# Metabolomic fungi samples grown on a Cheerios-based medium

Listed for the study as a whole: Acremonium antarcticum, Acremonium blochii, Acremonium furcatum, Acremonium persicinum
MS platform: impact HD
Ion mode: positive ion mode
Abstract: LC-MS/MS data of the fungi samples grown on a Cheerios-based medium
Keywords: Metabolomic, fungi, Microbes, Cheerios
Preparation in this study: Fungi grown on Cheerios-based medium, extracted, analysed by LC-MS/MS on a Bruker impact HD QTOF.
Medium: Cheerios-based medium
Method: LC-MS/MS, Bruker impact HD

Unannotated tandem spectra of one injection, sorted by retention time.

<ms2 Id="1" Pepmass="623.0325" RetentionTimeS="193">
<moz>289.9447 329.9574 331.9518 351.9636 391.9766 393.9712 395.9694 413.9747 415.9734 455.9896 457.9844 475.9919 477.9886 540.0056 541.0101 558.0171 602.0200 623.0335</moz>
<height>54 42 115 52 44 185 41 105 140 126 55 150 276 885 141 253 41 1000</height>
</ms2>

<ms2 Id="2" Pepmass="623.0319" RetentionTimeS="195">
<moz>290.9277 331.9552 333.9498 351.9620 353.9575 393.9699 395.9695 413.9782 415.9736 455.9883 457.9795 475.9953 477.9886 540.0052 541.0085 558.0176 559.0219 623.0312</moz>
<height>49 102 44 60 37 168 44 161 124 185 47 202 353 917 66 247 46 1000</height>
</ms2>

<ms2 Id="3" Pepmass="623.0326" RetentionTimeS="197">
<moz>269.9351 289.9422 329.9513 331.9540 333.9529 351.9598 353.9585 393.9709 413.9795 415.9729 455.9896 457.9828 475.9945 477.9900 478.9948 540.0059 541.0085 558.0162 623.0319</moz>
<height>47 54 45 105 41 62 61 132 116 95 156 59 185 422 49 899 127 297 1000</height>
</ms2>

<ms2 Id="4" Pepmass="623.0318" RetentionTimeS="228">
<moz>137.0588 289.9411 331.9530 351.9603 393.9748 413.9765 415.9712 455.9904 457.9850 475.9949 477.9886 540.0068 541.0103 558.0153 623.0329</moz>
<height>44 43 68 66 132 107 99 158 54 118 298 807 123 300 1000</height>
</ms2>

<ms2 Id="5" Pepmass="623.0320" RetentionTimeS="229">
<moz>289.9434 305.1332 307.1539 308.9998 309.1295 309.1656 331.9541 341.0292 351.9578 393.9706 395.9682 413.9795 415.9718 455.9865 457.9816 475.9958 477.9910 540.0068 541.0117 558.0167 559.0199 623.0320</moz>
<height>54 70 107 91 53 62 91 132 108 169 62 112 128 211 61 155 351 985 99 313 58 1000</height>
</ms2>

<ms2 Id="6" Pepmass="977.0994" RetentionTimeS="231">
<moz>309.0009 310.0029 341.0278 342.0312</moz>
<height>272 50 1000 152</height>
</ms2>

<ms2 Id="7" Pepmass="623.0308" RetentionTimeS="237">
<moz>137.0574 211.0932 331.9525 351.9601 393.9699 395.9655 411.9815 413.9787 415.9774 455.9906 457.9821 475.9959 477.9891 478.9935 540.0067 541.0124 558.0165 623.0322</moz>
<height>45 40 77 69 120 39 42 81 77 157 49 159 264 39 765 78 273 1000</height>
</ms2>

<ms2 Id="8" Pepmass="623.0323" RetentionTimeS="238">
<moz>245.9356 287.9444 289.9407 331.9512 351.9607 391.9770 393.9696 413.9790 415.9781 455.9875 457.9815 475.9914 477.9904 540.0065 541.0087 558.0182 623.0328</moz>
<height>47 45 44 65 68 42 147 147 94 207 50 183 307 851 82 286 1000</height>
</ms2>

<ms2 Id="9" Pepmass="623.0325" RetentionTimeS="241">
<moz>123.0406 197.0782 209.0809 289.9389 323.1495 329.9585 331.9556 351.9636 353.9510 373.9678 393.9731 413.9768 415.9720 455.9887 457.9829 475.9949 477.9889 478.9939 540.0055 541.0101 558.0153 623.0327</moz>
<height>33 33 50 39 44 44 71 73 62 38 184 111 87 137 62 116 261 39 720 100 198 1000</height>
</ms2>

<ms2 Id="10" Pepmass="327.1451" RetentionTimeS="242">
<moz>181.0871 205.0880 207.0659 208.0707 231.1048 249.1132 250.1171 257.0446 272.0659</moz>
<height>140 50 1000 112 48 499 49 63 86</height>
</ms2>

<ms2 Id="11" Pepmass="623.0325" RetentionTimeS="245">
<moz>123.0406 125.9926 289.9470 323.1466 329.9618 331.9538 351.9599 393.9692 395.9650 413.9795 415.9733 455.9903 457.9860 475.9940 477.9890 478.9890 540.0062 541.0105 558.0155 623.0319</moz>
<height>43 51 51 36 36 38 56 138 50 83 141 165 56 158 218 36 808 103 215 1000</height>
</ms2>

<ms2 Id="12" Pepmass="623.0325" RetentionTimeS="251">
<moz>245.9351 289.9446 309.9565 311.1463 331.9513 351.9570 391.9724 393.9716 413.9802 415.9754 455.9864 457.9813 475.9937 476.9978 477.9880 478.9886 540.0078 541.0098 558.0184 559.0200 623.0330</moz>
<height>40 46 37 40 74 38 44 195 63 91 133 49 179 44 310 78 733 57 270 38 1000</height>
</ms2>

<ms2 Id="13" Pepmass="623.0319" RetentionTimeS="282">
<moz>97.0653 123.0798 125.9926 137.0590 289.9421 331.9538 333.9484 351.9616 353.9600 393.9706 395.9707 413.9733 415.9700 455.9882 457.9773 475.9959 477.9888 478.9881 540.0047 541.0068 558.0160 623.0328</moz>
<height>45 38 62 43 60 100 47 61 49 181 36 132 125 179 37 173 380 38 733 81 328 1000</height>
</ms2>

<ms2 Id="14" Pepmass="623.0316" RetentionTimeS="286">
<moz>123.0427 177.0928 237.1097 289.9482 295.1523 351.1811 351.9617 353.9516 391.9764 393.9690 411.9751 413.9738 415.9714 455.9896 457.9835 475.9945 477.9923 540.0051 541.0068 558.0147 559.0220 623.0332</moz>
<height>53 37 45 52 40 45 59 51 42 137 38 137 113 203 55 119 289 736 86 195 43 1000</height>
</ms2>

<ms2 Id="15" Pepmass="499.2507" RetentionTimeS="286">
<moz>236.1501 237.1534 478.3524 479.3574 496.3629 497.3686</moz>
<height>1000 211 77 49 278 182</height>
</ms2>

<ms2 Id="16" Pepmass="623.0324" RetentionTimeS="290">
<moz>123.0425 137.0579 181.0847 197.0785 289.9427 309.1302 331.9576 353.9553 367.1370 393.9716 413.9763 415.9754 453.1720 455.9865 457.9912 475.9926 477.9888 540.0049 541.0113 558.0152 602.0284 623.0331</moz>
<height>73 45 46 60 47 49 83 65 71 162 96 145 43 160 51 129 337 786 87 294 47 1000</height>
</ms2>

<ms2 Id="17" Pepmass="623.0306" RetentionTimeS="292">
<moz>181.0858 265.1081 281.0993 295.1530 323.1500 331.9541 351.9613 353.9576 373.9617 393.9697 413.9787 415.9767 455.9832 457.9842 475.9947 477.9896 478.9967 540.0035 541.0027 558.0191 623.0311</moz>
<height>45 39 42 47 45 92 48 35 52 120 80 65 141 70 149 324 40 874 49 250 1000</height>
</ms2>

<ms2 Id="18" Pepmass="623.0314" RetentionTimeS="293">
<moz>123.0422 195.0978 207.1011 265.1053 289.9467 309.9513 311.9501 331.9535 351.9604 353.9568 393.9735 413.9750 415.9694 455.9869 457.9813 475.9908 477.9883 478.9920 540.0077 541.0067 558.0145 623.0321</moz>
<height>73 35 45 49 52 41 35 90 44 48 127 83 109 131 35 137 300 34 764 88 202 1000</height>
</ms2>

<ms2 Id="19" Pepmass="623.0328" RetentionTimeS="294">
<moz>123.0406 123.0832 137.0592 179.0684 181.0829 291.9348 331.9544 351.9611 393.9730 395.9690 413.9761 415.9742 455.9866 457.9886 475.9912 477.9910 540.0075 541.0113 558.0157 559.0187 623.0324</moz>
<height>58 50 36 53 44 39 80 89 155 71 141 136 155 45 194 333 738 75 247 46 1000</height>
</ms2>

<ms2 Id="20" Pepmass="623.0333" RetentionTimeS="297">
<moz>137.0550 181.0860 209.0816 237.1117 289.9504 291.9380 309.1692 331.9505 333.9505 351.9614 353.9543 393.9701 413.9769 415.9766 455.9870 457.9803 475.9932 477.9879 540.0081 541.0093 558.0153 623.0322</moz>
<height>46 38 54 51 64 39 41 75 45 54 51 171 103 76 181 52 166 248 719 65 331 1000</height>
</ms2>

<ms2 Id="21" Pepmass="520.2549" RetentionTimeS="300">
<moz>123.0434 146.0616 148.0404 149.0441 153.0544 163.0701 172.0394 176.0347 177.0405 184.0743 190.0506 191.1781 193.0895 194.0457 195.0497 209.1158 237.1143 295.1545 328.2272 356.2244 374.2377 474.2498</moz>
<height>90 135 609 120 61 74 187 1000 65 88 254 57 56 887 71 72 60 60 101 150 81 76</height>
</ms2>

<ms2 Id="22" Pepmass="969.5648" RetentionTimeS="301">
<moz>282.1826 341.1806 367.2357 408.2232 426.2340 427.2368 495.2928 511.2863 512.2919 537.3372 622.3946 623.3575 639.3474 724.3989 725.4036 774.4504 775.4531 776.4575 823.4683 824.4733 908.5206 909.5229</moz>
<height>212 127 159 48 301 61 129 445 141 71 66 69 65 370 182 1000 426 120 208 91 324 147</height>
</ms2>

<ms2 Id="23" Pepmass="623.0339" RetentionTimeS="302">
<moz>125.9938 209.0808 287.9478 291.9369 292.9215 323.1463 331.9521 351.1758 351.9528 393.9714 395.9720 413.9774 415.9736 455.9906 457.9857 475.9965 477.9899 478.9919 540.0062 541.0106 558.0180 623.0317</moz>
<height>44 51 44 54 51 53 84 54 59 177 51 98 144 188 44 122 347 51 882 108 269 1000</height>
</ms2>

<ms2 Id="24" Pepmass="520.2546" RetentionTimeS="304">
<moz>120.0444 146.0605 148.0402 149.0434 172.0404 176.0348 177.0378 190.0511 191.0535 194.0456 195.0486 310.2162 328.2287 329.2318 338.2116 356.2226 357.2293 374.2322 384.2194 474.2496 475.2500 520.2563</moz>
<height>59 180 698 60 205 1000 101 358 41 934 101 44 169 46 75 247 56 96 51 172 56 43</height>
</ms2>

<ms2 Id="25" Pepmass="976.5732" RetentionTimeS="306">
<moz>197.1244 253.1090 282.1824 341.1832 353.2572 381.2549 408.2247 426.2354 427.2391 509.3115 511.2854 512.2870 637.3685 724.4009 725.4017 788.4661 789.4661 790.4825 823.4601 908.5194 909.5153 910.5201</moz>
<height>108 94 168 86 103 168 91 385 160 205 747 211 139 479 156 1000 457 173 139 346 179 92</height>
</ms2>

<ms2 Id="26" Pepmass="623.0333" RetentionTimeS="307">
<moz>193.0848 197.0784 209.0801 237.1146 287.9507 329.1607 331.9539 351.9596 353.9538 393.9698 413.9779 415.9715 455.9889 457.9796 475.9936 477.9891 540.0072 541.0094 558.0142 559.0222 623.0319</moz>
<height>55 36 41 62 43 37 91 67 38 131 110 137 166 83 148 264 767 109 272 42 1000</height>
</ms2>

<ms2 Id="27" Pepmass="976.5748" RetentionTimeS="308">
<moz>282.1819 341.1832 367.2341 408.2257 426.2357 440.2525 495.2934 511.2895 512.2951 525.3026 623.3514 724.3979 725.4059 738.4141 739.4189 774.4504 775.4541 776.4579 837.4839 838.4832 922.5349 923.5391</moz>
<height>153 61 140 51 185 112 133 298 60 189 72 218 120 159 61 1000 406 122 124 62 334 156</height>
</ms2>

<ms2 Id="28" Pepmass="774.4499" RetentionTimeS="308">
<moz>123.0424 137.0585 169.1343 193.0837 197.1284 209.0800 237.1124 253.1048 255.1158 282.1823 283.1857 299.1734 367.2362 390.2166 393.2095 408.2293 409.2269 410.2384 495.2958 496.2978 623.3502 774.4536</moz>
<height>57 118 120 71 269 93 79 59 62 1000 156 100 426 92 62 98 60 63 267 80 118 650</height>
</ms2>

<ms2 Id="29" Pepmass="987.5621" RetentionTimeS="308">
<moz>284.1621 355.1987 426.2395 440.2517 441.2520 511.2878 525.3028 526.3047 724.4028 725.3985 738.4177 739.4156 774.4503 775.4547 776.4543 796.4329 797.4359 798.4324 837.4864 838.4803 922.5350 923.5381</moz>
<height>91 114 124 234 83 237 355 125 241 91 275 124 349 270 109 1000 396 89 157 79 353 181</height>
</ms2>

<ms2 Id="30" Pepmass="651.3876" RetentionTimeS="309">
<moz>197.1278 199.1074 209.0783 214.1183 256.1705 270.1447 282.1816 283.1872 284.1624 299.1711 323.1434 341.1840 355.1989 367.2348 384.2226 426.2379 440.2501 441.2468 483.2906 495.2917 525.3008 623.3519</moz>
<height>370 297 173 242 208 276 745 164 1000 278 161 326 572 475 203 399 427 171 205 167 175 225</height>
</ms2>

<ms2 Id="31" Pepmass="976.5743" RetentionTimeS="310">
<moz>282.1820 284.1612 355.1987 367.2303 440.2505 441.2505 495.2933 511.2882 525.3037 526.3032 623.3480 624.3407 738.4149 739.4150 774.4471 775.4536 776.4564 837.4916 838.4910 922.5400 923.5486 924.5359</moz>
<height>259 183 191 107 177 72 104 171 607 156 101 76 379 160 1000 395 97 213 143 339 195 69</height>
</ms2>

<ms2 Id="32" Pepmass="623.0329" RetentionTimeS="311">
<moz>123.0428 123.0812 137.0581 209.0788 269.9360 289.9438 291.9427 331.9551 351.9594 373.9642 393.9749 413.9748 415.9725 455.9890 457.9891 475.9927 477.9908 540.0074 541.0066 558.0175 559.0165 623.0311</moz>
<height>97 62 51 82 54 46 46 95 63 52 119 77 103 132 58 149 310 772 76 229 52 1000</height>
</ms2>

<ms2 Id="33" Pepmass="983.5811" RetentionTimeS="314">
<moz>197.1275 282.1815 355.1987 381.2523 408.2249 426.2341 440.2532 509.3068 511.2870 525.3027 526.3024 636.4028 724.3987 725.3992 738.4108 739.4239 788.4649 789.4691 790.4705 837.4789 922.5336 923.5379</moz>
<height>80 214 96 245 86 118 193 160 154 409 97 69 184 78 234 123 1000 512 156 178 389 228</height>
</ms2>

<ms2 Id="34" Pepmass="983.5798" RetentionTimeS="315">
<moz>282.1812 284.1608 355.2004 367.2368 440.2527 441.2519 495.2914 525.3035 526.3057 537.3392 622.3912 623.3528 738.4139 739.4131 774.4504 775.4539 776.4604 788.4667 851.5032 936.5507 937.5536 938.5568</moz>
<height>188 56 126 136 292 66 116 455 133 48 51 72 398 154 1000 437 104 69 158 298 171 56</height>
</ms2>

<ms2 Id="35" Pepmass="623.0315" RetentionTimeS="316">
<moz>123.0434 123.0822 137.0554 193.0887 221.1140 269.9401 279.1205 289.9452 331.9526 351.9651 371.9736 393.9720 413.9807 415.9725 455.9886 457.9832 475.9970 477.9906 540.0063 541.0062 558.0139 623.0342</moz>
<height>61 57 58 52 50 69 44 74 65 60 43 155 105 107 211 52 223 405 1000 118 259 952</height>
</ms2>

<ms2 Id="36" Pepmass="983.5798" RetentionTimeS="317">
<moz>282.1831 284.1573 334.1776 346.1786 355.1981 367.2356 397.2484 440.2526 445.2454 495.2879 525.3055 526.3098 538.2642 738.4160 739.4181 774.4486 775.4513 776.4597 851.4963 897.4471 936.5497 937.5518</moz>
<height>199 92 207 167 206 104 93 390 252 149 602 128 211 430 156 1000 502 94 106 215 390 157</height>
</ms2>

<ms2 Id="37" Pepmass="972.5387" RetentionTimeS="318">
<moz>259.1455 311.1487 334.1761 335.1830 346.1743 347.1802 360.1923 361.1927 397.2475 445.2457 446.2465 457.2443 516.2823 517.2880 539.3236 542.2979 624.3708 625.3666 672.3749 756.4187 841.4838 913.5179</moz>
<height>92 90 1000 187 407 88 340 113 120 582 106 116 210 114 105 373 252 96 73 129 111 80</height>
</ms2>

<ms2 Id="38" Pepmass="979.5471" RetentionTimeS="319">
<moz>199.1086 231.1510 259.1460 318.1833 334.1776 335.1813 346.1772 360.1918 361.1931 397.2459 445.2460 446.2509 516.2838 517.2839 539.3198 542.2993 543.3013 638.3886 639.3910 756.4260 841.4799 842.4768</moz>
<height>131 121 118 105 1000 195 445 416 111 146 783 194 242 103 154 320 130 421 152 157 175 105</height>
</ms2>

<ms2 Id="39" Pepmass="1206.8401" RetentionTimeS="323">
<moz>123.0424 209.0801 266.2100 283.1155 297.1339 471.2312 479.3488 480.3566 550.3864 551.3788 579.3069 635.4370 636.4344 659.4332 681.4211 682.4240 720.4868 721.4924 833.5731 834.5750 904.6190 1206.8407</moz>
<height>34 13 35 27 11 12 17 17 42 18 12 93 15 16 32 17 80 27 25 16 21 1000</height>
</ms2>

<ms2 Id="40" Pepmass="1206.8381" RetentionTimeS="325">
<moz>113.0660 123.0435 197.0825 221.1149 239.1295 267.2143 279.1583 291.1637 311.1478 421.2203 451.2205 550.3836 551.3892 625.3009 635.4374 636.4470 681.4185 682.4144 720.4942 721.4904 904.6158 1206.8417</moz>
<height>20 19 27 15 17 18 16 16 17 19 16 59 19 17 106 35 23 17 85 30 25 1000</height>
</ms2>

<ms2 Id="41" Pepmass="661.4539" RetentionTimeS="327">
<moz>123.0426 123.0800 130.0495 137.0585 147.0775 157.0989 183.0758 212.1281 214.1169 232.1300 233.1336 303.2690 304.2720 331.3014 359.2955 376.3229 377.3083 402.3396 430.3305 515.3837 644.4278 661.4462</moz>
<height>124 111 118 92 195 128 151 85 191 1000 84 666 191 173 266 86 82 465 180 95 83 102</height>
</ms2>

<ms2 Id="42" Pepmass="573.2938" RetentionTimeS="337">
<moz>123.0416 123.0802 137.0567 179.1087 181.0803 184.0745 195.1003 197.0803 209.0791 211.0963 253.1055 255.1238 311.1464 312.3020 313.2946 349.1550 350.1558 368.3559 369.3562 370.3593 432.2556 570.4676</moz>
<height>405 175 316 137 211 328 190 170 132 129 135 238 161 205 175 1000 294 178 398 478 176 348</height>
</ms2>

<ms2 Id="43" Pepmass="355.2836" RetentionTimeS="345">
<moz>81.0706 86.0976 95.0855 97.0641 107.0840 109.1023 111.1160 121.1028 123.0421 123.0827 133.0999 149.0991 151.1151 163.1143 165.0910 179.1070 195.1019 209.0789 223.0934 237.1104 353.1543 355.2840</moz>
<height>76 71 56 109 111 123 62 94 117 110 55 62 57 63 82 78 55 125 82 57 98 1000</height>
</ms2>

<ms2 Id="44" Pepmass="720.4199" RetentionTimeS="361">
<moz>97.0639 123.0425 123.0812 137.0592 179.0703 195.0999 197.0794 209.0804 211.0938 223.0948 267.1188 329.1551 351.1779 352.1823 369.1898 385.1832 401.1768 403.1988 490.3169 593.3194 718.4208 720.4205</moz>
<height>20 31 21 30 21 19 20 30 22 19 20 23 147 27 36 26 18 17 29 24 37 1000</height>
</ms2>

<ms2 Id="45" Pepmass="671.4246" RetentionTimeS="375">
<moz>123.0427 137.0592 151.0732 195.1016 197.0795 237.1112 253.1055 255.1246 311.1462 360.2163 361.2204 369.1918 407.2405 408.2440 615.3584 669.4039 671.4248</moz>
<height>33 15 20 18 23 23 19 22 15 368 81 15 337 89 38 23 1000</height>
</ms2>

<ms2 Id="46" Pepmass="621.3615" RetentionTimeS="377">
<moz>123.0410 197.0764 223.0961 237.1104 329.1580 331.9532 337.1641 393.9700 413.9765 415.9711 455.9885 475.9952 477.9901 519.2921 521.3076 540.0057 541.0239 558.0162 565.3027 619.3995 619.4405 621.3615</moz>
<height>37 17 22 19 16 20 21 26 23 32 36 42 66 36 42 155 17 72 36 24 45 1000</height>
</ms2>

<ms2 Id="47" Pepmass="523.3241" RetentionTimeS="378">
<moz>123.0439 123.0808 137.0602 137.0960 193.0829 195.1022 209.0803 235.1325 237.1077 249.1109 267.1239 465.2478 467.2605 468.2688 521.3100 523.3243</moz>
<height>23 12 11 11 12 11 17 13 14 11 10 23 48 25 240 1000</height>
</ms2>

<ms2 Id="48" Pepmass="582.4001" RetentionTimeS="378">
<moz>136.0764 169.0503 202.1229 203.1083 204.1391 220.1339 230.1187 231.1212 232.1341 233.1367 248.1290 258.1137 260.1285 276.1238 277.1271 278.1394 294.1345 304.1190 305.1220 322.1298 323.1334 378.1929</moz>
<height>70 219 159 95 276 72 851 112 1000 147 256 180 129 821 134 95 330 389 78 599 101 79</height>
</ms2>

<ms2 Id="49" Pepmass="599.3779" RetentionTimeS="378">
<moz>123.0419 169.0501 197.0776 204.1391 209.0811 230.1184 232.1337 248.1292 258.1129 276.1240 277.1267 278.1366 294.1319 304.1187 305.1218 322.1295 323.1324 331.1530 378.1923 390.2225 546.3031 548.3197</moz>
<height>199 284 124 153 151 710 1000 161 213 697 180 147 369 479 122 810 217 131 274 130 232 523</height>
</ms2>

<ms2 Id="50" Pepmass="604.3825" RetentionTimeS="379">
<moz>546.3044 548.3193 602.3665 604.3818</moz>
<height>85 83 732 1000</height>
</ms2>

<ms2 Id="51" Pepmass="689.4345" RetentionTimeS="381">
<moz>123.0420 137.0577 181.0842 183.0627 195.0992 197.0777 209.0785 211.0953 237.1112 255.1221 307.0951 313.1637 329.1580 353.1728 369.1896 385.1836 387.1919 517.3278 629.4124 633.3799 687.4714 689.4344</moz>
<height>59 75 82 34 47 35 40 39 59 92 33 39 72 47 32 41 41 33 34 43 37 1000</height>
</ms2>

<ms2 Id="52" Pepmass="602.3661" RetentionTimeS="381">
<moz>123.0430 137.0583 181.0835 183.0589 195.1004 197.0778 209.0800 237.0890 251.1068 255.1204 267.1247 271.1153 279.1026 295.1528 297.1360 307.0959 313.1649 329.1602 341.1561 353.1740 548.3150 602.3686</moz>
<height>382 188 264 130 172 227 198 147 169 177 135 143 206 192 133 203 129 251 148 315 151 1000</height>
</ms2>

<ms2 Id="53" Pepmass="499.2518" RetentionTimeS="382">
<moz>123.0415 123.1138 137.0585 137.0976 138.0639 165.0514 179.0674 179.1068 181.0835 183.0652 193.0862 195.1013 209.0800 223.0952 235.1312 237.1084 239.1247 255.1201 269.1374 283.1166 369.1873 497.2718</moz>
<height>1000 259 398 304 199 233 339 238 365 386 221 256 254 259 290 344 261 312 232 190 251 213</height>
</ms2>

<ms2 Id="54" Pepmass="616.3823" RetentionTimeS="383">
<moz>123.0423 137.0587 181.0838 195.1003 197.0807 223.0968 237.1088 255.1215 295.1500 297.1349 311.1486 313.1626 329.1557 486.2472 504.2545 535.3198 560.3193 561.3234 562.3360 563.3379 613.4362 616.3824</moz>
<height>11 16 16 13 11 11 10 14 9 10 13 12 10 12 9 12 94 27 29 10 8 1000</height>
</ms2>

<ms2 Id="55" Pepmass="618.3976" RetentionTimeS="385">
<moz>105.0348 123.0420 159.0783 179.0689 181.0866 193.0836 255.1213 279.1618 281.1366 295.0980 311.1510 329.1598 455.9872 475.9952 477.9883 540.0084 558.0168 560.3176 562.3348 563.3417 616.3833 618.3978</moz>
<height>17 44 16 22 18 22 29 16 15 20 15 39 29 19 46 87 45 28 92 29 243 1000</height>
</ms2>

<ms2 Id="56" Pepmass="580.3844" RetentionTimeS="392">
<moz>123.0428 123.0830 137.0574 163.0753 181.0854 193.0844 209.0803 237.1109 277.1415 279.1560 295.1132 295.1526 302.1785 307.1564 330.1678 337.1648 362.2384 404.2437 422.2608 478.3167 577.4090 580.3862</moz>
<height>455 178 159 185 317 281 279 328 161 156 164 215 323 175 207 184 167 274 172 305 170 1000</height>
</ms2>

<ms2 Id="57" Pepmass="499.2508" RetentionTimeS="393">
<moz>121.0627 123.0423 123.0800 137.0584 137.0965 179.0674 179.1060 181.0837 183.0618 193.0829 195.0979 197.0792 209.0804 223.0938 237.1113 251.1270 255.1219 267.1222 293.1371 295.1541 497.2630 499.2526</moz>
<height>352 1000 250 536 223 399 396 709 232 261 451 395 430 415 628 300 333 326 261 402 381 521</height>
</ms2>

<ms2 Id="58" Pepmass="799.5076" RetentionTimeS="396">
<moz>123.0419 137.0575 151.0735 184.0741 219.1251 223.0948 279.1578 360.2160 407.2409 408.2430 488.2980 489.3043 663.4086 664.4099 799.5084</moz>
<height>44 22 44 59 29 21 78 27 527 118 340 83 133 43 1000</height>
</ms2>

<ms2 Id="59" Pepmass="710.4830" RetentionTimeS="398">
<moz>256.1344 260.1281 284.1293 285.1328 286.1447 302.1393 304.1545 312.1235 314.1407 330.1351 331.1385 332.1486 348.1450 349.1492 358.1296 358.2028 376.1401 377.1437 386.1970 394.1505 404.2071 450.2139</moz>
<height>159 126 722 148 425 705 151 241 196 1000 214 224 616 135 277 175 913 194 388 276 276 142</height>
</ms2>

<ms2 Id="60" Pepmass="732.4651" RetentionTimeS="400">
<moz>674.3889 676.4041 730.4501 732.4648</moz>
<height>47 60 699 1000</height>
</ms2>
